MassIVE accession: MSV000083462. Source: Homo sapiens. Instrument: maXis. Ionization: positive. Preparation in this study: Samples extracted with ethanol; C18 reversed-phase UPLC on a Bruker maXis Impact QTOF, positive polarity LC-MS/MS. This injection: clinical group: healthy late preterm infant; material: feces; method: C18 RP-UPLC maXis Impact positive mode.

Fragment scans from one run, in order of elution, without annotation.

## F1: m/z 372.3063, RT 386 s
85.0261 : 100
86.0284 : 5
95.0829 : 3
105.0297 : 3
109.0987 : 3
123.1143 : 2
137.1297 : 2
144.0983 : 14
149.0569 : 19
211.2016 : 5
235.1637 : 2
313.2328 : 14
324.2858 : 2
372.3065 : 55

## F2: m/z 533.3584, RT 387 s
105.0312 : 9
113.0577 : 2
149.0574 : 100
150.0609 : 8
193.0835 : 10
351.1391 : 3
531.3560 : 4
533.3596 : 62

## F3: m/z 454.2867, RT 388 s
155.0079 : 4
216.0587 : 2
239.2331 : 3
282.2757 : 15
283.2775 : 3
313.2698 : 100
314.2731 : 22
315.2767 : 2

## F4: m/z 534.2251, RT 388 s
105.0312 : 9
113.0573 : 2
149.0573 : 100
150.0606 : 10
193.0832 : 9
351.1402 : 3
531.3540 : 5

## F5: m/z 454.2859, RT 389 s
95.0834 : 2
98.9814 : 3
109.0988 : 2
155.0079 : 4
173.0178 : 2
216.0609 : 2
239.2340 : 3
282.2757 : 17
283.2790 : 3
313.2699 : 100
314.2728 : 20
315.2766 : 2

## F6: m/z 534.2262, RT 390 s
105.0304 : 10
113.0579 : 3
149.0573 : 100
150.0600 : 11
193.0827 : 9
347.1048 : 2
351.1385 : 3
531.3571 : 9
532.3621 : 5

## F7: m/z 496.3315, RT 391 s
86.0938 : 5
104.1044 : 24
124.9972 : 7
184.0706 : 100
185.0740 : 6
258.1066 : 3
313.2691 : 5
478.3215 : 4
496.3318 : 19

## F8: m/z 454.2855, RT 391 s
85.0982 : 2
155.0069 : 5
173.0174 : 3
239.2330 : 3
282.2756 : 15
283.2783 : 3
313.2691 : 100
314.2728 : 21

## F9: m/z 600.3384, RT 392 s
89.0581 : 2
95.0832 : 2
98.9819 : 3
122.0573 : 8
133.0842 : 3
136.0724 : 18
140.0683 : 4
152.0685 : 4
154.0833 : 22
155.0077 : 9
170.0807 : 3
172.0936 : 21
173.0180 : 4
188.0878 : 18
190.1049 : 4
220.0368 : 4
234.0493 : 22
235.0537 : 5
247.2400 : 2
261.0309 : 3
265.2472 : 3
276.0621 : 7
308.0836 : 10
313.2692 : 100
314.2719 : 20
337.0989 : 4
339.2838 : 59
340.2899 : 12
365.1325 : 7
516.2997 : 17
517.3073 : 5
528.2976 : 9
529.3060 : 3
546.3093 : 39
547.3126 : 11
548.3139 : 4

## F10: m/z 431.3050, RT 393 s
83.0809 : 3
95.0819 : 3
97.0992 : 7
106.0472 : 49
107.0498 : 2
107.0838 : 3
109.0981 : 3
111.1141 : 3
116.0319 : 16
121.0986 : 7
123.1146 : 2
135.1135 : 7
137.1294 : 3
139.1101 : 2
145.0580 : 100
146.0607 : 7
149.0566 : 5
149.1296 : 6
151.1441 : 3
163.0689 : 25
163.1455 : 5
177.1618 : 3
233.2234 : 11
251.2331 : 24
252.2385 : 4
252.2636 : 3
280.2597 : 34
281.2636 : 7
298.2697 : 11
308.2544 : 3
326.2637 : 13
327.2654 : 3
395.2878 : 10
396.2867 : 3
413.2951 : 5
429.2555 : 3

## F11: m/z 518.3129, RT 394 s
86.0943 : 7
104.1040 : 47
105.0316 : 3
105.1065 : 2
124.9974 : 7
133.0809 : 2
146.9790 : 14
149.0568 : 11
150.0599 : 3
184.0708 : 100
185.0752 : 3
198.9668 : 2
240.0965 : 2
313.2692 : 19
314.2736 : 6
339.2840 : 2
459.2401 : 78
460.2438 : 25
461.2509 : 2
478.2558 : 3
478.3243 : 8
479.3320 : 3
515.3596 : 18
516.3632 : 8
518.3129 : 14

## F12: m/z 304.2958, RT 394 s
91.0515 : 98
92.0548 : 7
212.2345 : 100
213.2381 : 13
304.2957 : 83

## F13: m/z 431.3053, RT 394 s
83.0828 : 4
88.0363 : 3
95.0828 : 4
97.0976 : 6
106.0473 : 51
109.0979 : 2
111.1147 : 3
116.0315 : 18
117.0633 : 2
121.0986 : 5
123.1151 : 3
135.1138 : 7
137.1302 : 3
143.0422 : 3
145.0584 : 100
146.0606 : 6
149.1303 : 5
151.1465 : 2
163.0690 : 24
163.1456 : 4
177.1607 : 4
224.1990 : 2
233.2232 : 15
234.2261 : 3
251.2333 : 22
252.2379 : 4
280.2594 : 39
281.2636 : 6
298.2701 : 10
308.2540 : 4
326.2643 : 13
327.2670 : 2
395.2843 : 9
413.2947 : 8

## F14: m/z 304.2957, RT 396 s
91.0515 : 100
92.0550 : 7
212.2346 : 92
213.2379 : 13
304.2960 : 69

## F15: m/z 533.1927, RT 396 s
105.0308 : 88
106.0341 : 9
149.0578 : 3
160.9874 : 3
163.0730 : 72
164.0757 : 7
178.9991 : 5
197.0089 : 6
215.0192 : 11
301.1051 : 3
313.0914 : 4
319.0450 : 2
341.0636 : 3
359.0734 : 5
362.1225 : 82
363.1260 : 10
364.1210 : 2
399.1048 : 10
503.1294 : 100
504.1321 : 33
505.1363 : 7
521.1393 : 13
522.1437 : 3
531.3549 : 11

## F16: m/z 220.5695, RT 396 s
77.0367 : 13
95.0469 : 10
105.0307 : 64
106.0359 : 6
150.9811 : 9
160.9888 : 18
161.9941 : 5
168.9922 : 12
178.9994 : 34
197.0093 : 64
215.0198 : 100
216.0221 : 6

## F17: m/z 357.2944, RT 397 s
67.0514 : 3
69.0678 : 2
79.0517 : 3
81.0672 : 6
83.0810 : 4
93.0673 : 5
95.0833 : 10
97.0611 : 3
97.0993 : 5
105.0310 : 87
105.0675 : 3
106.0338 : 4
107.0829 : 3
109.0985 : 9
119.0825 : 3
121.0985 : 7
123.1137 : 5
133.0990 : 4
135.1140 : 6
137.1310 : 3
147.1154 : 4
149.1289 : 5
161.1294 : 3
163.0729 : 100
163.1444 : 3
164.0762 : 4
175.1457 : 2
245.2204 : 3
247.2407 : 3
263.2328 : 7
265.2487 : 4
290.2808 : 3
320.2896 : 10
321.2933 : 3
339.2832 : 3

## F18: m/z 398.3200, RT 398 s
81.0682 : 5
85.0257 : 100
86.0286 : 5
95.0832 : 6
97.0965 : 4
105.0312 : 3
107.0829 : 6
109.0961 : 4
121.0982 : 4
125.0925 : 4
131.0838 : 3
133.1015 : 4
135.1133 : 9
144.0991 : 12
147.1129 : 4
149.1307 : 3
159.1150 : 5
215.0214 : 3
237.2197 : 5
255.1597 : 3
339.2476 : 17
379.3086 : 4
398.3208 : 75

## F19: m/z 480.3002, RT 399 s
95.0830 : 3
97.0990 : 2
98.9823 : 2
109.0977 : 3
121.0985 : 3
135.1141 : 3
149.0569 : 5
155.0084 : 6
173.0191 : 3
216.0604 : 3
265.2493 : 4
308.2901 : 17
309.2935 : 4
313.2683 : 4
339.2846 : 100
340.2869 : 24
341.2909 : 3

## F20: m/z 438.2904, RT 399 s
84.0783 : 2
98.9812 : 2
155.0077 : 7
266.2804 : 100
267.2839 : 20
284.2901 : 21
285.2937 : 5
364.2565 : 6
420.2805 : 5
438.2900 : 9

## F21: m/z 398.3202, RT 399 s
83.0822 : 3
85.0259 : 94
86.0298 : 4
93.0673 : 3
95.0814 : 3
97.1007 : 2
105.0298 : 3
109.0972 : 4
121.0966 : 4
123.1135 : 3
135.1138 : 4
139.1082 : 3
143.0864 : 2
144.0992 : 22
145.1040 : 2
149.0552 : 4
154.9393 : 3
162.1079 : 3
197.0099 : 2
219.2070 : 5
227.1217 : 3
237.2136 : 4
329.1930 : 2
339.2476 : 18
340.2481 : 2
364.2881 : 2
379.3147 : 3
395.3279 : 2
398.3194 : 100

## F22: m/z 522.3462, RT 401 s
86.0936 : 5
104.1041 : 24
124.9969 : 6
184.0703 : 100
185.0733 : 6
258.1063 : 3
339.2841 : 4
504.3352 : 4
522.3464 : 22

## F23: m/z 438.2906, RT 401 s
84.0785 : 2
155.0078 : 7
155.0676 : 3
266.2803 : 100
267.2841 : 21
284.2905 : 21
285.2953 : 5
364.2550 : 7
420.2794 : 5
438.2910 : 12

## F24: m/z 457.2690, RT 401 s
85.0984 : 1
89.0560 : 1
95.0827 : 1
105.0323 : 2
109.0986 : 1
121.0977 : 1
133.0858 : 1
135.1150 : 1
149.0575 : 2
154.0779 : 1
159.1129 : 1
163.0750 : 1
176.9916 : 1
282.2787 : 1
313.1590 : 1
313.2707 : 2
314.2733 : 1
417.2299 : 2
437.3269 : 1
453.1880 : 1
454.1841 : 14
455.1844 : 5
455.2508 : 1
455.3341 : 1
457.2698 : 100

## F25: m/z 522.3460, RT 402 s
86.0936 : 5
104.1042 : 25
124.9970 : 6
184.0704 : 100
185.0737 : 6
258.1062 : 3
339.2841 : 4
504.3365 : 4
522.3468 : 20

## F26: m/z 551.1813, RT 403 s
105.0308 : 10
149.0571 : 100
150.0602 : 10
193.0834 : 7
548.3720 : 3

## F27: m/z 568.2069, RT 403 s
86.0932 : 4
105.0308 : 9
149.0571 : 100
150.0608 : 8
193.0827 : 12
199.1774 : 10
227.1723 : 22
228.1763 : 3
233.0738 : 3
295.2339 : 3
340.2557 : 12
341.2570 : 2
453.3376 : 3

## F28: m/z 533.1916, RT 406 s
105.0307 : 84
106.0340 : 6
149.0566 : 7
163.0727 : 100
164.0760 : 12
178.9986 : 4
197.0090 : 8
209.0624 : 2
215.0195 : 12
240.0880 : 4
249.0926 : 3
295.0803 : 3
301.1049 : 27
302.1076 : 2
313.0911 : 3
319.0437 : 3
341.0643 : 3
359.0754 : 4
362.1221 : 73
363.1248 : 9
381.0952 : 13
382.0979 : 3
399.1047 : 46
400.1081 : 12
401.1110 : 2
503.1290 : 76
504.1321 : 24
505.1340 : 4
521.1389 : 28
522.1414 : 9
523.1437 : 2

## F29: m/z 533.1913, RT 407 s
105.0307 : 92
106.0341 : 8
149.0567 : 10
160.9893 : 2
163.0726 : 100
164.0759 : 13
178.9985 : 5
197.0091 : 9
209.0614 : 3
215.0193 : 14
240.0874 : 3
249.0921 : 3
295.0804 : 3
301.1048 : 28
302.1073 : 3
313.0898 : 3
319.0433 : 4
341.0645 : 3
359.0739 : 4
362.1220 : 69
363.1256 : 9
381.0952 : 13
382.0973 : 3
399.1045 : 49
400.1079 : 11
401.1096 : 2
503.1288 : 77
504.1316 : 24
505.1334 : 4
521.1385 : 26
522.1425 : 8

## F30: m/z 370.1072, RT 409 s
77.0352 : 2
95.0464 : 3
105.0305 : 100
106.0354 : 9
163.0723 : 42
164.0750 : 3
212.9796 : 3
253.0108 : 6
311.0530 : 2
367.1363 : 2

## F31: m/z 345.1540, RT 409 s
105.0306 : 99
106.0340 : 8
163.0724 : 100
164.0757 : 12

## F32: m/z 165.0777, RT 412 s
77.0357 : 26
78.0389 : 3
95.0458 : 37
96.0494 : 3
105.0322 : 100
106.0346 : 15

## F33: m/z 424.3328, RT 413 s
81.0681 : 3
83.0823 : 4
85.0254 : 68
86.0278 : 3
93.0670 : 3
95.0822 : 4
105.0293 : 3
107.0834 : 2
109.0988 : 7
121.0977 : 3
123.1123 : 3
129.0744 : 2
133.0973 : 3
144.0978 : 14
145.0976 : 3
147.1137 : 3
149.1293 : 5
161.1299 : 5
162.1075 : 3
162.9734 : 4
163.0709 : 4
165.0865 : 4
175.1466 : 4
178.9981 : 2
180.9857 : 11
215.0196 : 4
253.1414 : 2
263.2367 : 2
279.2810 : 3
283.1798 : 2
307.2569 : 3
337.1965 : 7
355.2048 : 4
395.3184 : 3
401.1522 : 3
424.3336 : 100

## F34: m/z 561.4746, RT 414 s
81.0671 : 6
89.0567 : 12
95.0823 : 10
102.0649 : 5
109.0976 : 8
121.0611 : 11
121.0984 : 3
123.1134 : 5
124.0778 : 5
133.0825 : 16
135.1143 : 4
137.1294 : 3
149.0937 : 3
149.1289 : 4
151.1445 : 3
165.0867 : 4
177.1087 : 7
195.1347 : 4
247.2007 : 7
291.2281 : 4
293.2421 : 7
307.2564 : 8
321.2732 : 7
391.3484 : 4
405.3634 : 7
406.3684 : 4
419.3804 : 8
433.3961 : 3
435.3360 : 3
449.3516 : 5
451.2212 : 4
463.3685 : 7
525.4567 : 4
543.4634 : 11
544.4661 : 6
561.4743 : 100

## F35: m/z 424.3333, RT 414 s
81.0679 : 3
85.0257 : 78
86.0284 : 4
95.0817 : 8
97.0977 : 4
105.0283 : 4
105.0668 : 3
107.0809 : 4
109.0983 : 7
121.0973 : 4
123.1120 : 2
133.0977 : 5
139.1075 : 3
144.0993 : 11
145.0968 : 3
147.1135 : 7
149.1293 : 5
152.9937 : 4
157.1019 : 2
161.0873 : 3
161.1284 : 3
162.9755 : 3
163.0698 : 5
163.1429 : 4
173.1286 : 3
180.9852 : 6
245.2192 : 3
263.2314 : 6
283.1662 : 3
307.2602 : 3
337.2001 : 16
338.1949 : 3
355.2080 : 4
395.3164 : 3
401.1559 : 3
424.3323 : 100

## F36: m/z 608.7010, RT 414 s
80.0516 : 11
85.0976 : 11
87.0406 : 16
89.0563 : 62
102.0641 : 29
121.0618 : 39
124.0781 : 27
133.0827 : 100
144.0740 : 35
146.0900 : 10
147.0773 : 11
155.0965 : 9
165.0880 : 18
166.0872 : 28
177.1084 : 67
188.0987 : 14
221.1350 : 14
247.1999 : 43
267.1508 : 10
291.2246 : 29
363.1689 : 16
365.1277 : 12
366.1312 : 9
407.1967 : 31
451.2209 : 32
495.2455 : 20
496.2469 : 11
605.4099 : 43
606.4131 : 25

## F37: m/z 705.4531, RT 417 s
85.1016 : 2
87.0440 : 3
89.0597 : 14
102.0681 : 4
121.0660 : 7
124.0822 : 6
133.0876 : 26
144.0794 : 5
146.0959 : 3
147.0831 : 3
155.1014 : 4
163.0780 : 4
165.0937 : 6
166.0928 : 5
175.0993 : 2
177.1151 : 13
188.1066 : 2
221.1424 : 3
247.2104 : 15
248.2129 : 3
291.2370 : 12
292.2404 : 2
365.1422 : 100
366.1454 : 19
407.2108 : 4
451.2381 : 5
495.2628 : 3
702.4242 : 13
702.9263 : 11
703.4285 : 5

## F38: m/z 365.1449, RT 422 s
89.0598 : 4
105.0344 : 6
133.0873 : 3
145.1051 : 2
163.0795 : 2
199.1547 : 2
243.1082 : 14
275.1573 : 2
293.1722 : 2
349.3312 : 3
365.1453 : 100

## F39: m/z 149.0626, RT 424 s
77.0388 : 22
95.0497 : 28
105.0354 : 100
106.0374 : 9
149.0634 : 20

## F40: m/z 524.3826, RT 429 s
86.0971 : 3
104.1083 : 24
125.0018 : 5
184.0776 : 100
185.0809 : 6
258.1156 : 3
341.3134 : 7
506.3721 : 4
524.3828 : 23
